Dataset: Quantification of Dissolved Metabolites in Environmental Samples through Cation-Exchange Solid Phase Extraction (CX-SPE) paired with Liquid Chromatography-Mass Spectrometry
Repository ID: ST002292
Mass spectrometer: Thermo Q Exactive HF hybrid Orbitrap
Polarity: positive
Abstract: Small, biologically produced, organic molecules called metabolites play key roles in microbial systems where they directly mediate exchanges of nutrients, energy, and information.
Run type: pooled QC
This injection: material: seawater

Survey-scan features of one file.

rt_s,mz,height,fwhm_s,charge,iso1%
770,311.057,3.3e4,9,-,-
770,355.021,2.9e4,8,-,-
770,428.083,2.1e4,9,-,-
770,190.057,1.8e4,7,-,-
770,122.060,1.7e4,166,-,-
770,303.006,1.7e4,6,-,-
770,630.071,1.6e4,9,-,-
771,378.111,4.8e4,11,-,-
771,290.944,4.0e4,13,-,-
771,195.013,2.9e4,13,-,-
771,246.964,2.8e4,13,-,-
771,399.144,2.2e4,31,-,-
771,242.938,2.1e4,11,-,-
771,252.048,1.8e4,11,-,-
772,216.995,1.5e5,12,-,-
772,127.025,9.0e4,11,-,-
772,238.976,7.5e4,11,-,-
772,224.972,7.3e4,13,-,-
772,170.012,6.6e4,11,-,-
772,213.976,3.9e4,11,-,-
772,374.086,3.5e4,12,-,-
772,330.936,2.0e4,14,-,-
772,200.954,1.9e4,11,-,-
772,334.962,1.7e4,12,-,-
772,324.988,1.7e4,7,-,-
773,204.979,2.6e4,12,-,-
773,172.024,2.4e4,11,-,-
774,223.075,5.9e4,12,-,-
774,278.969,2.3e4,9,-,-
774,124.006,2.3e4,10,-,-
775,168.029,1.1e5,26,-,-
775,245.057,2.5e4,10,-,-
775,235.958,1.9e4,10,-,-
778,190.011,1.7e4,20,-,-
779,356.881,1.9e4,62,-,-
779,399.891,1.8e4,77,-,-
781,294.874,2.1e4,74,-,-
782,105.045,6.8e4,18,-,-
783,207.018,4.8e4,177,-,-
783,352.047,1.8e4,86,-,-
784,190.993,2.9e4,11,-,-
784,212.975,1.9e4,9,-,-
787,130.958,2.2e4,89,-,-
787,120.941,1.9e4,86,-,-
788,336.862,1.7e4,49,-,-
789,240.918,3.6e4,88,-,-
789,340.042,1.8e4,87,-,-
793,362.023,5.2e4,89,-,-
794,228.123,1.6e4,143,-,-
794,173.071,1.6e4,77,-,-
795,290.884,3.0e4,84,-,-
795,232.912,2.0e4,79,-,-
797,115.051,1.8e4,42,-,-
797,378.863,1.6e4,66,-,-
798,283.019,1.7e4,18,-,-
799,131.070,7.7e4,19,-,-
799,202.934,3.2e4,87,-,-
800,105.045,6.5e4,7,-,-
800,139.988,6.3e4,179,-,-
801,98.985,3.0e4,38,-,-
802,226.905,2.9e4,87,-,-
802,332.869,1.9e4,85,-,-
802,111.092,1.5e5,11,-,-
802,113.108,8.1e4,5,-,-
802,156.991,7.8e4,11,-,-
802,102.067,5.5e4,6,-,-
802,130.098,4.5e4,4,-,-
802,100.087,4.3e4,6,-,-
802,99.092,4.1e4,14,-,-
802,114.103,3.6e4,4,-,-
802,144.113,3.3e4,11,-,-
802,154.097,3.1e4,11,-,-
802,117.103,2.7e4,5,-,-
802,139.098,2.6e4,14,-,-
802,146.926,2.4e4,88,-,-
802,132.077,2.3e4,7,-,-
802,99.067,2.3e4,8,-,-
802,184.028,2.0e4,9,-,-
802,141.066,1.9e4,15,-,-
802,170.093,1.9e4,9,-,-
802,145.097,1.9e4,56,-,-
802,134.071,1.9e4,190,-,-
802,137.082,1.7e4,24,-,-
804,78.956,4.7e4,233,-,-
804,164.971,1.7e4,176,-,-
804,210.930,1.6e4,109,-,-
807,96.958,2.3e4,130,-,-
808,193.002,5.4e4,171,-,-
809,215.999,2.7e4,13,-,-
809,230.916,4.1e4,105,-,-
809,200.975,3.1e4,24,-,-
809,322.867,2.0e4,70,-,-
813,340.882,5.2e4,86,-,-
814,178.993,4.5e4,25,-,-
814,213.094,2.4e4,14,-,-
815,240.967,1.8e4,25,-,-
817,252.025,4.2e4,89,-,-
818,291.130,8.5e4,11,-,-
818,292.876,4.6e4,87,-,-
818,313.112,1.7e4,9,-,-
818,133.064,1.9e4,104,-,-
819,209.013,2.1e4,192,-,-
819,222.950,1.8e4,110,-,-
820,296.053,6.2e4,87,-,-
820,329.085,3.2e4,11,-,-
822,105.045,7.0e4,24,-,-
823,162.929,3.3e4,91,-,-
823,203.956,1.7e4,56,-,-
825,274.910,1.4e5,89,-,-
825,380.875,2.5e4,55,-,-
826,402.016,2.7e4,84,-,-
826,268.893,2.4e4,86,-,-
828,184.920,2.8e4,88,-,-
828,589.044,1.9e4,13,-,-
829,405.010,2.7e4,13,-,-
829,213.094,2.2e4,6,-,-
830,584.089,5.0e4,9,-,-
830,186.912,3.2e4,86,-,-
831,401.888,1.6e4,35,-,-
832,260.981,1.9e4,11,-,-
835,202.922,4.8e4,89,-,-
835,305.048,1.9e4,17,-,-
836,250.892,4.5e4,89,-,-
836,92.071,3.5e4,242,-,-
836,208.934,3.1e4,159,-,-
839,287.991,1.7e4,10,-,-
840,246.965,4.5e4,11,-,-
840,364.065,3.8e4,14,-,-
840,268.947,3.1e4,13,-,-
840,186.953,1.8e4,147,-,-
844,376.008,1.7e4,31,-,-
845,105.045,6.5e4,22,-,-
845,112.062,4.4e4,21,-,-
845,283.019,2.2e4,11,-,-
845,380.900,2.0e4,82,-,-
846,402.883,2.4e4,88,-,-
846,180.982,1.7e4,118,-,-
848,178.986,3.5e4,177,-,-
849,97.051,2.0e4,19,-,-
849,374.904,1.6e4,11,-,-
852,296.918,3.6e4,88,-,-
852,129.957,3.5e4,89,-,-
852,220.887,2.0e4,75,-,-
853,105.045,5.4e4,7,-,-
854,310.877,2.3e4,37,-,-
854,304.900,1.7e4,88,-,-
855,270.885,4.1e4,30,-,-
855,318.901,3.4e4,86,-,-
856,322.910,2.7e4,93,-,-
856,397.974,1.7e4,20,-,-
857,200.968,1.8e4,139,-,-
857,164.930,1.7e4,64,-,-
859,194.988,1.8e4,23,-,-
860,254.908,2.4e4,8,-,-
861,232.926,5.5e4,11,-,-
861,422.869,2.4e4,89,-,-
861,217.089,1.7e4,140,-,-
864,308.939,1.5e5,14,1,7
864,304.923,4.8e4,14,-,-
864,214.984,2.7e4,159,-,-
865,140.986,8.9e4,58,-,-
865,284.921,4.0e4,13,-,-
865,364.935,3.2e4,14,-,-
865,352.929,2.3e4,16,-,-
865,456.901,1.8e4,6,-,-
866,458.053,9.2e4,13,1,17
866,262.939,6.1e4,11,-,-
866,374.912,4.6e4,15,-,-
866,492.923,4.6e4,10,-,-
866,486.915,4.2e4,9,-,-
866,326.905,2.8e4,14,-,-
866,480.035,2.4e4,16,-,-
866,324.913,2.3e4,14,-,-
866,612.872,2.2e4,11,-,-
866,306.920,2.1e4,14,-,-
866,414.904,2.1e4,15,-,-
866,254.980,1.9e4,39,-,-
867,448.959,8.5e4,9,1,21
867,309.973,6.5e4,14,-,-
867,286.957,5.9e4,14,-,-
867,694.917,3.5e4,8,-,-
867,126.970,3.4e4,52,-,-
867,414.930,2.2e4,15,-,-
867,364.027,1.9e4,6,-,-
867,296.045,1.9e4,10,-,-
867,232.998,1.7e4,24,-,-
868,465.985,6.0e4,9,1,27
868,682.029,2.9e4,11,-,-
868,444.003,2.7e4,7,-,-
868,542.915,2.2e4,11,-,-
868,524.904,2.0e4,14,-,-
868,384.222,1.8e4,13,-,-
868,576.904,1.7e4,6,-,-
868,528.899,1.7e4,10,-,-
868,382.888,1.6e4,8,-,-
869,366.914,1.3e5,13,-,-
869,590.890,3.3e4,11,-,-
869,554.922,2.4e4,11,-,-
870,388.896,5.9e4,15,-,-
870,250.025,2.6e4,39,-,-
870,578.002,2.2e4,11,-,-
870,276.962,1.7e4,37,-,-
871,105.045,6.2e4,15,-,-
872,358.942,3.6e4,10,-,-
873,380.924,3.2e4,10,-,-
875,184.920,1.7e4,12,-,-
877,302.905,2.1e4,12,-,-
878,156.949,1.0e5,16,-,-
878,196.941,5.1e4,16,-,-
878,262.913,2.9e4,16,-,-
878,340.882,1.6e4,12,-,-
880,134.967,5.6e4,18,-,-
881,270.885,6.3e4,18,-,-
881,310.877,3.3e4,16,-,-
881,346.054,2.3e4,16,-,-
882,298.880,4.4e4,14,-,-
882,613.160,3.0e4,12,-,-
882,222.879,2.0e4,16,-,-
882,254.916,1.7e4,8,-,-
883,105.045,5.9e4,19,-,-
883,166.916,4.3e4,16,-,-
883,220.887,2.6e4,16,-,-
884,276.898,7.2e4,14,-,-
884,376.008,3.2e4,17,-,-
885,338.872,1.8e4,15,-,-
885,313.996,1.7e4,123,-,-
886,396.847,3.2e4,11,-,-
886,495.958,2.3e4,10,-,-
886,418.829,1.8e4,10,-,-
887,156.991,1.2e5,6,-,-
887,158.986,4.8e4,6,-,-
887,99.092,4.6e4,8,-,-
887,141.983,2.2e4,188,-,-
887,74.080,2.1e4,9,-,-
887,141.102,1.9e4,56,-,-
888,180.895,7.6e4,17,-,-
888,115.964,5.3e4,8,-,-
888,102.067,4.9e4,6,-,-
888,86.072,2.1e4,16,-,-
888,144.113,2.0e4,18,-,-
888,322.826,2.0e4,11,-,-
888,152.118,1.9e4,6,-,-
888,128.118,1.8e4,7,-,-
889,306.852,1.1e5,13,-,-
889,524.769,4.4e4,10,-,-
889,426.802,3.5e4,9,-,-
889,346.844,3.1e4,11,-,-
889,342.900,1.9e4,9,-,-
889,286.866,1.8e4,12,-,-
889,205.947,1.7e4,15,-,-
889,355.030,1.6e4,10,-,-
889,113.108,1.4e5,7,-,-
889,404.819,9.7e4,10,-,-
889,207.109,4.3e4,11,-,-
889,593.925,3.1e4,11,-,-
889,300.844,2.7e4,14,-,-
890,184.949,8.4e4,10,-,-
890,340.865,7.2e4,26,-,-
890,691.103,5.7e4,14,1,28
890,296.045,4.4e4,21,-,-
890,713.875,1.7e4,5,-,-
890,644.718,1.6e4,7,-,-
891,304.899,4.8e4,9,-,-
891,384.832,3.9e4,22,-,-
891,424.848,2.4e4,8,-,-
891,732.774,2.2e4,14,-,-
891,737.730,2.2e4,5,-,-
891,352.260,1.7e4,125,-,-
892,335.102,5.1e4,8,-,-
892,313.143,2.1e4,77,-,-
892,451.994,2.0e4,10,-,-
892,229.199,1.7e4,51,-,-
892,259.928,1.7e4,14,-,-
893,257.933,1.5e5,16,-,-
893,251.991,3.6e4,23,-,-
894,372.926,6.9e4,13,-,-
894,323.057,6.9e4,662,-,-
894,722.864,3.7e4,11,-,-
894,292.015,2.9e4,16,-,-
894,397.398,2.0e4,257,-,-
895,217.077,1.5e5,11,-,-
895,290.072,7.5e4,11,-,-
895,235.951,5.5e4,12,-,-
895,179.010,4.2e4,13,-,-
895,218.975,3.7e4,15,-,-
895,260.001,3.7e4,11,-,-
895,712.953,3.5e4,9,-,-
896,252.977,1.5e5,11,-,-
896,220.916,1.3e5,23,-,-
896,265.004,1.2e5,18,-,-
896,248.022,1.1e5,9,-,-
896,602.914,6.1e4,11,-,-
896,717.909,4.2e4,11,-,-
896,216.078,4.2e4,11,-,-
896,230.995,3.0e4,7,-,-
896,593.004,2.8e4,7,-,-
896,135.024,2.3e4,7,-,-
896,217.085,2.3e4,7,-,-
896,139.979,1.7e4,11,-,-
896,292.942,1.6e4,10,-,-
897,482.965,6.6e4,11,-,-
897,367.971,6.2e4,11,-,-
897,363.015,3.6e4,8,-,-
897,478.009,3.0e4,8,-,-
897,832.903,2.4e4,8,-,-
897,120.957,1.9e4,8,-,-
897,837.857,1.9e4,9,-,-
897,489.917,1.6e4,8,-,-
898,487.921,6.2e4,12,-,-
898,597.959,5.5e4,9,-,-
898,213.094,4.6e4,22,-,-
898,293.058,2.3e4,6,-,-
899,492.876,5.8e4,14,-,-
899,607.870,5.3e4,13,-,-
899,727.819,2.8e4,13,-,-
899,604.911,1.9e4,8,-,-
900,60.067,9.4e4,782,-,-
901,183.965,1.3e5,25,-,-
901,194.085,9.5e4,21,-,-
901,240.906,8.7e4,18,-,-
901,497.832,6.1e4,15,-,-
901,460.815,4.8e4,22,-,-
901,612.825,4.4e4,14,-,-
901,617.781,4.0e4,9,-,-
901,349.118,3.9e4,8,-,-
901,580.764,2.4e4,19,-,-
901,455.860,2.0e4,16,-,-
901,133.064,1.9e4,90,-,-
901,450.904,1.6e4,12,-,-
902,502.787,1.0e5,11,-,-
902,278.862,9.1e4,21,-,-
902,112.062,7.4e4,12,-,-
902,377.882,7.0e4,15,-,-
902,264.884,6.7e4,22,-,-
902,105.045,6.5e4,15,-,-
902,96.056,6.3e4,17,-,-
902,158.913,5.2e4,27,-,-
902,252.138,4.8e4,20,-,-
902,398.812,4.5e4,21,-,-
902,144.934,4.3e4,26,-,-
902,593.925,4.2e4,9,-,-
902,120.056,3.5e4,16,-,-
902,70.041,2.6e4,14,-,-
902,518.761,2.5e4,17,-,-
902,451.994,2.2e4,6,-,-
903,91.030,1.5e5,283,-,-
903,156.991,1.4e5,4,-,-
903,354.027,1.4e5,32,-,-
903,319.107,1.3e5,4,-,-
903,99.092,7.4e4,4,-,-
903,140.082,6.5e4,6,-,-
903,115.964,5.6e4,7,-,-
903,158.986,5.5e4,7,-,-
903,101.108,5.0e4,5,-,-
903,622.736,4.8e4,18,-,-
903,524.769,4.4e4,8,-,-
903,100.087,4.2e4,6,-,-
903,154.097,3.4e4,5,-,-
903,139.097,3.1e4,8,-,-
903,168.069,2.9e4,20,-,-
903,195.088,2.7e4,8,-,-
903,137.082,2.6e4,8,-,-
903,145.097,2.5e4,5,-,-
903,742.685,2.3e4,8,-,-
903,142.098,2.3e4,8,-,-
903,504.782,2.0e4,16,-,-
903,713.874,1.8e4,5,-,-
903,475.972,1.8e4,7,-,-
903,127.050,1.8e4,44,-,-
903,86.097,1.7e4,34,-,-
904,272.970,9.3e4,81,-,-
904,102.067,6.5e4,4,-,-
904,144.113,2.7e4,5,-,-
904,644.718,2.4e4,4,-,-
904,286.866,2.3e4,11,-,-
904,167.093,2.2e4,7,-,-
904,103.051,1.8e4,28,-,-
904,120.081,1.8e4,32,-,-
904,127.062,1.6e4,6,-,-
905,404.819,1.1e5,10,-,-
905,473.976,8.2e4,13,-,-
905,300.844,3.2e4,17,-,-
905,396.925,2.3e4,7,-,-
905,591.403,2.1e4,14,-,-
906,306.852,1.2e5,27,-,-
906,426.801,4.1e4,12,-,-
906,166.916,3.9e4,60,-,-
906,322.826,2.7e4,18,-,-
906,448.783,2.5e4,8,-,-
906,205.947,2.0e4,46,-,-
906,142.123,1.8e4,380,-,-
908,276.975,2.3e4,12,-,-
908,342.900,1.8e4,134,-,-
908,239.923,1.8e4,25,-,-
909,180.895,7.8e4,54,-,-
909,105.045,5.7e4,5,-,-
909,346.844,4.0e4,27,-,-
909,376.008,3.5e4,73,-,-
911,227.175,2.3e4,137,-,-
911,412.816,2.0e4,35,-,-
